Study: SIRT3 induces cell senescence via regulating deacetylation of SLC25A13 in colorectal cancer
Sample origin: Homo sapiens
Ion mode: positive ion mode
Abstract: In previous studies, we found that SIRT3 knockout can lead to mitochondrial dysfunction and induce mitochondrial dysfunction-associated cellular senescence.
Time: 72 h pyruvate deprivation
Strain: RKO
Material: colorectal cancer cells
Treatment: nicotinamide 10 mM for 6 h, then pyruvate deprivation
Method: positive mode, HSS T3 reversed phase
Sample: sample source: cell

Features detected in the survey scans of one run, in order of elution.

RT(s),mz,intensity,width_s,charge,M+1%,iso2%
731,678.503,1.8e6,31,1,44,-
731,120.025,1.6e6,17,-,-,-
731,336.276,1.4e6,10,-,-,-
731,574.383,1.3e6,12,1,38,-
731,357.801,1.1e6,13,-,-,-
731,81.392,1.1e6,40,-,-,-
731,425.371,1.0e6,5,-,-,-
731,674.508,9.8e5,20,1,50,-
731,765.521,9.4e5,23,-,-,-
731,81.618,9.3e5,21,-,-,-
731,798.595,8.7e5,16,-,-,-
731,408.366,7.7e5,11,-,-,-
731,540.444,7.4e5,11,-,-,-
731,452.392,6.7e5,11,-,-,-
731,729.586,6.7e5,19,-,-,-
731,545.400,6.6e5,20,-,-,-
731,476.272,6.6e5,3,-,-,-
731,366.806,6.4e5,14,-,-,-
731,774.591,6.1e5,18,-,-,-
731,764.593,6.1e5,16,-,-,-
731,99.512,5.6e5,8,-,-,-
731,81.616,4.4e5,20,-,-,-
731,81.729,4.2e5,6,-,-,-
731,79.839,3.9e5,27,-,-,-
731,422.337,3.9e5,18,-,-,-
731,78.503,3.3e5,6,-,-,-
732,84.508,5.3e6,11,-,-,-
732,333.277,4.6e6,8,1,30,-
732,836.539,4.5e6,15,1,55,-
732,746.600,3.6e6,20,1,49,-
732,747.568,3.4e6,34,1,42,-
732,702.538,2.2e6,18,1,45,-
732,752.553,2.1e6,22,1,53,-
732,113.017,1.1e6,11,-,-,-
732,812.608,1.0e6,26,1,48,-
732,338.274,9.7e5,13,-,-,-
732,819.604,7.2e5,25,-,-,-
732,369.326,5.4e5,9,-,-,-
732,258.241,5.3e5,6,-,-,-
732,84.731,5.2e5,17,-,-,-
